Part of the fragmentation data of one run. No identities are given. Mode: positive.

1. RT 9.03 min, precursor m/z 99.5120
'80.9399': 0.08, '88.0039': 0.37, '89.0031': 0.14, '97.0094': 1.00, '97.9529': 0.08, '97.9848': 0.10, '98.0075': 0.20

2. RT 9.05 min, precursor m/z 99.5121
'76.9314': 0.04, '79.9936': 0.08, '83.0464': 0.04, '88.0039': 0.36, '92.8590': 0.08, '97.0094': 1.00, '98.0075': 0.14

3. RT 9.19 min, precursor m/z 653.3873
'151.0927': 0.05, '267.0000': 0.04, '280.2713': 0.04, '284.2992': 0.05, '289.1491': 0.04, '316.1633': 0.05, '321.2596': 0.05, '337.1077': 0.30, '338.1101': 0.13, '634.6498': 0.05, '636.5916': 0.15, '637.5884': 0.05, '650.5248': 0.04, '653.3901': 1.00

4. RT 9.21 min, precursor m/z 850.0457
'101.0959': 0.08, '115.0749': 0.09, '175.1304': 0.11, '227.9240': 0.06, '231.1650': 0.05, '233.1746': 0.07, '245.9384': 0.06, '283.2646': 0.07, '319.9300': 0.06, '461.9947': 0.05, '675.9821': 0.08, '807.9996': 1.00, '809.0058': 0.11, '850.0566': 0.07

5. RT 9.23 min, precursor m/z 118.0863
'75.9465': 0.04, '76.9334': 0.14, '88.0031': 0.09, '91.9649': 0.09, '94.9432': 0.08, '98.0186': 0.18, '118.0843': 1.00

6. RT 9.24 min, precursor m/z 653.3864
'97.0642': 0.07, '109.1008': 0.04, '119.0827': 0.06, '199.0571': 0.05, '298.2705': 0.06, '307.2697': 0.06, '337.1069': 0.44, '338.1095': 0.13, '635.6538': 0.04, '636.5890': 0.13, '637.5902': 0.08, '650.4361': 0.05, '651.5602': 0.04, '653.3848': 1.00

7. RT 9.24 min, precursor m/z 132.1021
'86.0956': 1.00, '93.0018': 0.08, '93.9976': 0.08, '98.0034': 0.09, '98.9600': 0.10, '100.0142': 0.17, '109.0179': 0.08, '110.8509': 0.04, '115.9644': 0.09, '116.9716': 0.07, '117.9585': 0.06, '121.0262': 0.08, '121.9755': 0.08, '132.1037': 0.58

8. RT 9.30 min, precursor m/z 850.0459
'215.1411': 0.09, '227.9289': 0.11, '228.9085': 0.06, '245.9364': 0.13, '248.9172': 0.06, '283.2645': 0.16, '284.2656': 0.08, '355.0802': 0.11, '525.3518': 0.06, '675.9839': 0.16, '807.9979': 1.00, '809.0118': 0.20, '847.6544': 0.07, '850.0379': 0.07

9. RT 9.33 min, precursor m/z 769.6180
'85.0625': 0.05, '119.0912': 0.04, '121.1010': 0.05, '138.9561': 0.05, '144.0851': 0.04, '164.9876': 0.07, '179.0000': 0.09, '207.0285': 0.05, '213.0113': 0.05, '296.1576': 0.05, '309.2747': 0.09, '354.2019': 0.05, '379.0508': 0.04, '769.6212': 1.00

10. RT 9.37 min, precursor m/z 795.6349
'97.0992': 0.03, '175.1329': 0.03, '212.1401': 0.03, '283.2616': 0.05, '310.2878': 0.06, '409.2715': 0.04, '447.2830': 0.04, '495.3063': 0.03, '496.3237': 0.06, '583.8789': 0.04, '611.4030': 0.03, '612.9186': 0.04, '793.5999': 0.05, '795.6326': 1.00

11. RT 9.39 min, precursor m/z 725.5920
'116.0721': 0.04, '147.1166': 0.05, '327.0788': 0.09, '383.1439': 0.04, '411.3669': 0.07, '439.2036': 0.07, '440.2133': 0.05, '495.2656': 0.10, '496.2650': 0.04, '607.3882': 0.08, '663.4427': 0.07, '664.4563': 0.08, '685.4343': 0.04, '725.5905': 1.00

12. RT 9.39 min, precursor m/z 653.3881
'87.0425': 0.04, '111.1158': 0.06, '225.1105': 0.05, '227.1253': 0.04, '244.1328': 0.05, '266.2850': 0.06, '280.2729': 0.06, '337.1078': 0.39, '338.1077': 0.16, '541.2727': 0.04, '637.6015': 0.05, '650.5337': 0.17, '651.5579': 0.09, '653.3868': 1.00

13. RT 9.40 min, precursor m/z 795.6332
'81.0309': 0.06, '157.1076': 0.05, '201.1032': 0.04, '227.2072': 0.06, '283.2697': 0.07, '299.7748': 0.04, '310.2732': 0.10, '312.2935': 0.05, '409.7658': 0.04, '438.8159': 0.06, '525.3533': 0.09, '525.8420': 0.04, '641.4126': 0.04, '795.6315': 1.00

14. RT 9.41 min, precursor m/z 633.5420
'81.0692': 0.07, '109.1052': 0.10, '111.1168': 0.06, '165.0831': 0.05, '165.1659': 0.06, '176.9856': 0.05, '206.1183': 0.06, '219.2178': 0.06, '268.2942': 0.10, '269.3046': 0.06, '413.9767': 0.07, '531.4135': 0.05, '631.5172': 0.06, '633.5417': 1.00

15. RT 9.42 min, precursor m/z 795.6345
'108.0838': 0.04, '117.0925': 0.04, '186.1212': 0.04, '273.1863': 0.06, '283.2680': 0.04, '299.0668': 0.03, '309.2783': 0.06, '310.2860': 0.03, '376.3261': 0.03, '409.2668': 0.04, '429.2923': 0.03, '438.3013': 0.04, '467.3040': 0.03, '795.6325': 1.00

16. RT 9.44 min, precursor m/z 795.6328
'137.1041': 0.03, '229.1411': 0.04, '244.1687': 0.06, '283.2538': 0.05, '284.2707': 0.03, '309.2811': 0.08, '310.2833': 0.07, '313.1997': 0.03, '438.2828': 0.04, '468.3055': 0.06, '485.2855': 0.04, '583.4045': 0.03, '792.7136': 0.03, '795.6333': 1.00

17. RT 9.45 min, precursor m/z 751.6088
'85.0996': 0.03, '87.0444': 0.04, '99.0806': 0.04, '117.0914': 0.03, '136.1173': 0.03, '195.1501': 0.04, '283.2639': 0.02, '284.2667': 0.06, '310.2856': 0.04, '612.3802': 0.03, '708.0048': 0.03, '748.6545': 0.03, '748.7575': 0.03, '751.6061': 1.00

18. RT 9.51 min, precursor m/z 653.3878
'97.0690': 0.05, '99.0884': 0.05, '110.0986': 0.05, '117.0887': 0.06, '166.1319': 0.05, '199.0561': 0.05, '227.0880': 0.06, '284.2952': 0.07, '337.1045': 0.36, '337.2724': 0.05, '342.6763': 0.04, '650.5455': 0.08, '651.5651': 0.07, '653.3897': 1.00

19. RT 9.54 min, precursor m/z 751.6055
'101.0980': 0.02, '117.0942': 0.02, '125.1055': 0.02, '132.1047': 0.02, '135.1206': 0.02, '185.1243': 0.02, '223.0900': 0.02, '233.1739': 0.02, '283.2595': 0.04, '309.2820': 0.03, '311.2924': 0.02, '583.3834': 0.02, '749.6160': 0.02, '751.6039': 1.00

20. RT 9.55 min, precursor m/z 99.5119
'79.9946': 0.17, '80.9379': 0.09, '83.9942': 0.27, '88.0030': 1.00, '88.9991': 0.20, '97.0075': 0.79, '98.0065': 0.92

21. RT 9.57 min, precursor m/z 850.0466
'175.9901': 0.07, '212.9151': 0.08, '225.9383': 0.10, '227.9293': 0.19, '228.9101': 0.14, '245.9354': 0.17, '246.9230': 0.10, '299.9272': 0.23, '365.1362': 0.13, '563.9583': 0.10, '675.9736': 0.20, '808.0039': 1.00, '809.0058': 0.17, '850.0406': 0.11

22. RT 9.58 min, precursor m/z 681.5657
'87.0435': 0.03, '109.1006': 0.03, '123.0778': 0.03, '132.9882': 0.02, '161.1214': 0.02, '166.1268': 0.02, '185.1547': 0.02, '231.2170': 0.02, '284.2721': 0.03, '309.2831': 0.08, '337.1012': 0.09, '338.1145': 0.03, '365.1354': 0.16, '681.5632': 1.00

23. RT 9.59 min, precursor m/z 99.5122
'78.9971': 0.08, '88.0009': 1.00, '89.0035': 0.21, '97.0119': 0.32, '98.0053': 0.39

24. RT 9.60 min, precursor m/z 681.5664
'87.0454': 0.04, '101.0955': 0.04, '126.0909': 0.03, '186.1253': 0.04, '190.9032': 0.03, '225.1796': 0.03, '309.2830': 0.06, '310.2812': 0.03, '337.1052': 0.08, '365.1345': 0.08, '366.1398': 0.08, '396.3551': 0.05, '679.5413': 0.03, '681.5671': 1.00

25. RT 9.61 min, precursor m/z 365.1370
'93.0722': 0.04, '109.1002': 0.08, '115.0764': 0.04, '123.1220': 0.06, '125.0230': 0.06, '133.0330': 0.04, '161.1431': 0.04, '211.0996': 0.04, '230.9555': 0.04, '243.1008': 0.05, '251.1235': 0.05, '307.0343': 0.04, '363.1441': 0.04, '365.1399': 1.00

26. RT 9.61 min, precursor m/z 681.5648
'117.0943': 0.03, '123.0418': 0.03, '125.0970': 0.02, '138.1017': 0.02, '207.1064': 0.02, '295.1006': 0.02, '309.2828': 0.07, '337.0998': 0.07, '365.1376': 0.15, '366.1432': 0.04, '367.1446': 0.02, '571.6550': 0.02, '678.4649': 0.02, '681.5657': 1.00

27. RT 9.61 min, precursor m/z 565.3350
'109.1112': 0.05, '111.0789': 0.09, '137.0643': 0.05, '155.0329': 0.07, '213.1556': 0.06, '265.2530': 0.09, '282.2815': 0.33, '310.3096': 0.23, '311.3147': 0.06, '315.1360': 0.06, '550.5591': 0.35, '551.5339': 0.06, '562.3870': 0.07, '565.3367': 1.00

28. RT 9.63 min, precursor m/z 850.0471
'135.1204': 0.06, '175.9869': 0.06, '225.0455': 0.06, '245.9359': 0.08, '246.9216': 0.09, '248.9221': 0.05, '411.9336': 0.04, '563.9657': 0.06, '584.9626': 0.04, '675.9796': 0.13, '807.9305': 0.05, '807.9994': 1.00, '808.9940': 0.12, '850.0578': 0.06

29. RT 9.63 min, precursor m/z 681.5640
'81.0732': 0.03, '132.0956': 0.03, '137.1207': 0.03, '161.1022': 0.03, '183.1176': 0.04, '189.0057': 0.03, '243.0718': 0.03, '283.2666': 0.04, '309.2820': 0.23, '337.1044': 0.07, '365.1359': 0.28, '366.1368': 0.04, '488.3165': 0.04, '681.5607': 1.00

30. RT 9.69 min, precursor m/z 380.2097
'95.0857': 0.23, '172.9933': 0.25, '176.9824': 0.26, '185.0113': 0.36, '189.0065': 0.30, '199.0008': 0.21, '199.0265': 0.24, '200.9680': 0.22, '203.0222': 0.43, '209.0825': 0.27, '215.0459': 0.25, '339.1828': 1.00, '340.1852': 0.23, '357.1950': 0.30

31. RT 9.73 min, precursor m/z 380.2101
'121.1022': 0.24, '140.9853': 0.33, '142.9979': 0.20, '155.0092': 0.34, '165.0972': 0.29, '166.9995': 0.32, '184.9838': 0.22, '185.0096': 0.22, '187.0059': 0.25, '189.0096': 0.42, '337.1653': 0.29, '339.1804': 1.00, '358.1956': 0.21, '378.1835': 0.24

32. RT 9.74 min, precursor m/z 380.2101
'153.0202': 0.23, '154.9647': 0.26, '170.9963': 0.31, '174.9911': 0.29, '185.0110': 0.24, '189.0075': 0.47, '199.0033': 0.21, '199.0263': 0.31, '217.0378': 0.25, '269.0994': 0.27, '339.1867': 1.00, '341.1855': 0.28, '357.1917': 0.26, '359.1984': 0.27

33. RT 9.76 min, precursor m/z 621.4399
'140.9855': 0.18, '176.9881': 0.21, '189.0078': 0.43, '199.0315': 0.17, '203.0243': 0.18, '225.9346': 0.22, '228.9100': 0.18, '245.9379': 0.18, '265.2548': 0.54, '283.2659': 0.20, '339.1844': 1.00, '341.1767': 0.30, '357.1922': 0.78, '540.0032': 0.34

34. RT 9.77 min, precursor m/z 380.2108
'81.0688': 0.24, '140.9844': 0.27, '142.9961': 0.36, '174.9908': 0.49, '185.0094': 0.37, '189.0068': 0.41, '191.0038': 0.26, '203.0204': 0.42, '223.1083': 0.25, '337.1696': 0.29, '339.1819': 1.00, '340.1909': 0.30, '341.1770': 0.26, '357.1980': 0.58

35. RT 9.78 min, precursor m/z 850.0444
'227.9254': 0.16, '248.9178': 0.09, '299.9299': 0.12, '309.2781': 0.07, '337.1184': 0.09, '357.9514': 0.08, '359.9402': 0.12, '451.9749': 0.09, '471.9695': 0.09, '543.9731': 0.07, '583.9677': 0.09, '675.9828': 0.27, '808.0031': 1.00, '809.0037': 0.19

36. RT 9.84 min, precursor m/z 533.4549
'121.1027': 0.08, '251.0447': 0.06, '252.2647': 0.07, '264.2719': 0.14, '267.0428': 0.04, '282.2768': 0.19, '283.2648': 0.05, '293.2492': 0.05, '299.3003': 0.04, '333.2825': 0.05, '373.0636': 0.04, '419.2353': 0.04, '520.4915': 0.04, '533.4576': 1.00

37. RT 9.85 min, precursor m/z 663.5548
'144.9975': 0.03, '191.0030': 0.04, '205.0119': 0.05, '283.2684': 0.04, '327.0677': 0.03, '339.1865': 0.04, '340.1866': 0.04, '341.1728': 0.08, '357.1987': 0.07, '358.1897': 0.03, '383.1361': 0.06, '439.2065': 0.04, '621.4409': 0.03, '663.5570': 1.00

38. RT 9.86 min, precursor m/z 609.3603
'81.0324': 0.04, '99.0427': 0.04, '127.1126': 0.04, '175.1558': 0.03, '197.0828': 0.03, '229.0966': 0.04, '251.1244': 0.03, '264.2716': 0.19, '271.1222': 0.03, '278.2905': 0.03, '310.3051': 0.06, '577.5250': 0.04, '607.3411': 0.04, '609.3612': 1.00

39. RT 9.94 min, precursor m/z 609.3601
'125.0671': 0.03, '135.1169': 0.05, '155.0672': 0.05, '186.1180': 0.04, '227.1199': 0.04, '236.2395': 0.06, '250.2560': 0.05, '264.2773': 0.04, '271.1226': 0.04, '309.3283': 0.04, '590.5842': 0.06, '591.5958': 0.04, '606.5753': 0.05, '609.3625': 1.00

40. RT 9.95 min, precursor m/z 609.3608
'95.0858': 0.03, '97.0691': 0.03, '139.0399': 0.03, '181.0853': 0.04, '184.0644': 0.05, '199.0555': 0.04, '247.1596': 0.04, '264.2782': 0.06, '271.1057': 0.04, '296.1305': 0.05, '303.1544': 0.03, '311.2939': 0.06, '590.5825': 0.07, '609.3615': 1.00

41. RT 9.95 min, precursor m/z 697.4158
'132.1033': 0.09, '169.0975': 0.06, '186.1291': 0.05, '190.9034': 0.11, '194.1262': 0.05, '235.0923': 0.06, '253.1421': 0.05, '261.1371': 0.05, '438.2929': 0.05, '642.4349': 0.05, '694.9818': 0.05, '695.4636': 0.09, '695.5781': 0.16, '697.4147': 1.00

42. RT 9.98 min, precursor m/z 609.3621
'137.0565': 0.03, '185.0806': 0.05, '190.9032': 0.03, '236.2353': 0.08, '247.2105': 0.04, '250.2574': 0.05, '283.2639': 0.04, '284.2807': 0.04, '287.1053': 0.04, '327.2282': 0.05, '529.5025': 0.03, '590.5870': 0.07, '607.5579': 0.04, '609.3614': 1.00

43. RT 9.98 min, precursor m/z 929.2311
'135.1175': 0.24, '225.0424': 0.23, '251.1254': 0.16, '281.0566': 0.18, '300.0623': 0.36, '337.1064': 0.17, '357.0763': 0.22, '359.0425': 0.16, '365.1396': 0.23, '371.1029': 0.21, '372.1003': 0.34, '430.0967': 0.16, '446.1172': 0.16, '929.2218': 1.00

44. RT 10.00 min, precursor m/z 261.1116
'80.9468': 0.08, '90.9787': 0.13, '107.0600': 0.08, '115.9632': 0.10, '129.0715': 0.09, '164.9810': 0.10, '177.0657': 0.07, '228.8939': 0.07, '243.8809': 0.17, '244.0654': 0.12, '244.1825': 0.11, '251.9191': 0.09, '256.8938': 0.08, '261.1129': 1.00

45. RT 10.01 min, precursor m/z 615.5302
'91.0524': 0.05, '184.8956': 0.04, '188.9968': 0.05, '203.0294': 0.05, '236.0515': 0.05, '253.0998': 0.05, '283.2759': 0.05, '322.7896': 0.04, '333.2733': 0.05, '362.2739': 0.05, '479.2085': 0.07, '595.3409': 0.05, '613.5127': 0.17, '615.5372': 1.00

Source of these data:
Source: Homo sapiens
Instrument: maXis
Study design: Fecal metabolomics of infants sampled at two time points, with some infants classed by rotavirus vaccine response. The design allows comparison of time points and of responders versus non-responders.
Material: stool
Extract: ethanol extraction
Clinical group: rotavirus vaccine responder
Recent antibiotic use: <6 months
Dataset: CMI - UVA Fecal Metabolomics 10.11.2018
Repository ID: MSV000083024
